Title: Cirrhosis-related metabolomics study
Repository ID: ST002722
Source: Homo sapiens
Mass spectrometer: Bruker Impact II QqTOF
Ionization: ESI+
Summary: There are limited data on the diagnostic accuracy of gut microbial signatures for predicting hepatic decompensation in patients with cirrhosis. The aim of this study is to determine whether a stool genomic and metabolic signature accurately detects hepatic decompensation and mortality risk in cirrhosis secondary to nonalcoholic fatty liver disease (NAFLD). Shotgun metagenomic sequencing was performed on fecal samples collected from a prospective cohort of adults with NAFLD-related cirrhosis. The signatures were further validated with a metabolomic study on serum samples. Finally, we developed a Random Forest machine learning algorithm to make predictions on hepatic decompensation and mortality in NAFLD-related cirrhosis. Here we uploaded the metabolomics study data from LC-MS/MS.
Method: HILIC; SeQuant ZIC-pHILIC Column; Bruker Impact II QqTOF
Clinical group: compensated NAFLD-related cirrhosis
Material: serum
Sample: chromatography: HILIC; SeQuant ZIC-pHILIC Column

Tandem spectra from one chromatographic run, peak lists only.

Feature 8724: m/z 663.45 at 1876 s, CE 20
**over 70%** 663.46

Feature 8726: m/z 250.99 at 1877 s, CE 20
**over 70%** 241.99, 223.98
**30 to 70%** 196.97, 251.00

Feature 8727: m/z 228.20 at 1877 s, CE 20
**over 70%** 95.09
**30 to 70%** 81.07, 67.06, 109.11, 69.07

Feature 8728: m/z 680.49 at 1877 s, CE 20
**over 70%** 663.46
**30 to 70%** 664.47
**10 to 30%** 607.40, 608.41

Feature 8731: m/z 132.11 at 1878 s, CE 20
**over 70%** 86.10

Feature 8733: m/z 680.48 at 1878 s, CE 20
**over 70%** 663.46
**30 to 70%** 664.47
**10 to 30%** 607.40, 665.47, 608.40

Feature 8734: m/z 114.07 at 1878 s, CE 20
**over 70%** 70.07, 114.07

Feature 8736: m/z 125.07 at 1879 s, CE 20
**over 70%** 93.06

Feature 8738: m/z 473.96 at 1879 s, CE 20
**over 70%** 473.97, 464.96

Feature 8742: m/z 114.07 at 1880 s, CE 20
**over 70%** 114.07, 70.07

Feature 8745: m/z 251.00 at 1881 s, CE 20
**over 70%** 223.98, 241.99, 250.99
**30 to 70%** 196.97

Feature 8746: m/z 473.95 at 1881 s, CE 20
**over 70%** 473.96, 464.96

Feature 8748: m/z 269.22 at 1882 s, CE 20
**over 70%** 250.99
**30 to 70%** 223.98, 241.99, 251.99

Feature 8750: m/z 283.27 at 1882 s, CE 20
**over 70%** 282.11

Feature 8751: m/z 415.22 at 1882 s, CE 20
**over 70%** 119.09

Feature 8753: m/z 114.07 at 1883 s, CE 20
**over 70%** 70.07
**30 to 70%** 114.07

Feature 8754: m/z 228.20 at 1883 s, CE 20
**over 70%** 95.09
**30 to 70%** 81.07, 83.09, 67.06

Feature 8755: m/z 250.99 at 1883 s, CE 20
**over 70%** 223.98, 241.99
**30 to 70%** 196.97, 250.99

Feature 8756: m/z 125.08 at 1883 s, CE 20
**over 70%** 93.06

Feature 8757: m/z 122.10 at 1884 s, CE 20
**over 70%** 122.10

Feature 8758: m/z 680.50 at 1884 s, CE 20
**over 70%** 663.46
**30 to 70%** 664.47
**10 to 30%** 607.40, 608.40

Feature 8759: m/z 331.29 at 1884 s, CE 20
**over 70%** 91.06

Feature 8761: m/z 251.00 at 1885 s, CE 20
**over 70%** 241.99, 223.98, 250.99
**30 to 70%** 196.97

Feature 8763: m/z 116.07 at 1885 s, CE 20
**over 70%** 72.08
**30 to 70%** 70.07
**10 to 30%** 114.07

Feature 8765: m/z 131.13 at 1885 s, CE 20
**over 70%** 86.10
**30 to 70%** 93.06

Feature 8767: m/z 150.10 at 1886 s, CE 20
**over 70%** 150.10

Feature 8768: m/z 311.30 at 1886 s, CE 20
**over 70%** 91.06
**30 to 70%** 311.21, 149.03

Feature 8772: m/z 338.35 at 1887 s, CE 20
**over 70%** 338.35

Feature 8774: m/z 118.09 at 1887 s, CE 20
**over 70%** 72.08

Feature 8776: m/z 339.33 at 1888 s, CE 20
**over 70%** 325.32, 90.06

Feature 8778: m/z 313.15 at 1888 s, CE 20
**over 70%** 91.06
**30 to 70%** 297.29, 95.09, 279.24
**10 to 30%** 71.09, 311.21

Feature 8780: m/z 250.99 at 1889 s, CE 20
**over 70%** 223.98, 241.99
**30 to 70%** 250.99, 196.97

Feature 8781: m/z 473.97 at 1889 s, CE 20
**over 70%** 473.97
**30 to 70%** 464.96

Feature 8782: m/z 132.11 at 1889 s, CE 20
**over 70%** 86.10

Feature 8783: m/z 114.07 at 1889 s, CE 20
**over 70%** 70.07
**30 to 70%** 114.07

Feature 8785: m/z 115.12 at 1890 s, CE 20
**over 70%** 72.08, 70.07

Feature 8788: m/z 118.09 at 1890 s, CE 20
**over 70%** 72.08

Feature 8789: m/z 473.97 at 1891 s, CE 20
**over 70%** 473.96, 464.97

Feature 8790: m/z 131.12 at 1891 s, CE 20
**over 70%** 86.10

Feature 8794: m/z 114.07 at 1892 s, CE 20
**over 70%** 70.07, 114.07

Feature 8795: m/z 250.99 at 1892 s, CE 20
**over 70%** 223.98, 241.99
**30 to 70%** 196.97, 250.99

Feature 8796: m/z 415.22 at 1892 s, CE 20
**over 70%** 119.09

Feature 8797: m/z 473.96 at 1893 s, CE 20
**over 70%** 473.97

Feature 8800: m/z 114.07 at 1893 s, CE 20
**over 70%** 114.07, 70.07

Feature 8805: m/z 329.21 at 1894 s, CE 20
**over 70%** 91.06
**30 to 70%** 311.30
**10 to 30%** 293.26, 149.03

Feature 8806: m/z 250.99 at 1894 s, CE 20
**over 70%** 223.98
**30 to 70%** 241.99, 196.97, 251.00

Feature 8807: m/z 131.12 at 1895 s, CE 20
**over 70%** 86.10
**10 to 30%** 89.07, 131.12

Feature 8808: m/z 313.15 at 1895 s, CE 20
**over 70%** 91.06
**10 to 30%** 95.09, 149.03, 109.11, 279.24

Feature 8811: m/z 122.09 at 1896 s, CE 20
**over 70%** 122.10

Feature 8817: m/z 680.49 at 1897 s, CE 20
**over 70%** 663.47
**30 to 70%** 664.47
**10 to 30%** 607.40, 665.48, 608.41

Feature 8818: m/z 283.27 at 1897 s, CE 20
**over 70%** 73.03

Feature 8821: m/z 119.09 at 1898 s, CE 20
**over 70%** 72.08

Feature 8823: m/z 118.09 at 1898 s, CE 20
**over 70%** 72.08

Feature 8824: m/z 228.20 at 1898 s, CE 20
**over 70%** 109.11, 95.09
**30 to 70%** 67.06, 81.07

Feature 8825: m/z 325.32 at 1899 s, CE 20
**over 70%** 311.30

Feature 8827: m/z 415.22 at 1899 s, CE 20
**over 70%** 119.09

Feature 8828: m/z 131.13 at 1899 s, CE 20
**over 70%** 86.10

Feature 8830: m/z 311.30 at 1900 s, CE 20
**over 70%** 91.06
**30 to 70%** 149.03, 311.21, 279.24, 109.11

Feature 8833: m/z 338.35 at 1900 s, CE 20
**over 70%** 90.06, 338.35

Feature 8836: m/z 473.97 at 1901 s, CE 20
**over 70%** 473.97, 464.96

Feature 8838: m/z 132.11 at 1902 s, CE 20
**over 70%** 86.10

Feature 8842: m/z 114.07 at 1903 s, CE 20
**over 70%** 70.07, 114.07

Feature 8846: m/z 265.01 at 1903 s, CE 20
**over 70%** 250.99, 223.98
**30 to 70%** 241.99, 251.99

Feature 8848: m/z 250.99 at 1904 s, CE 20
**over 70%** 223.98, 241.99
**30 to 70%** 250.99, 196.97

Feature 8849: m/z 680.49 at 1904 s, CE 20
**over 70%** 663.46
**30 to 70%** 664.47
**10 to 30%** 607.40, 665.47
**up to 10%** 608.40

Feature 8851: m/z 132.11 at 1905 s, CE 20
**over 70%** 86.10

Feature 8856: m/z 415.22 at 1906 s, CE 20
**over 70%** 119.09

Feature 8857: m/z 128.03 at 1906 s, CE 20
**over 70%** 93.06
**30 to 70%** 128.03

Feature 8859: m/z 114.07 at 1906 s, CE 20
**over 70%** 114.07, 70.07

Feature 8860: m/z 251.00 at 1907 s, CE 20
**over 70%** 223.98, 241.99
**30 to 70%** 196.97, 251.00

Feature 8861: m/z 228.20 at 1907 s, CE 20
**over 70%** 95.09
**30 to 70%** 67.06, 109.11

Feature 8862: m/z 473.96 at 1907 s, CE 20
**over 70%** 473.96, 464.97

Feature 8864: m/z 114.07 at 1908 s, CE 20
**over 70%** 70.07
**30 to 70%** 114.07

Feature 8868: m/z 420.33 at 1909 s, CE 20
**over 70%** 171.14
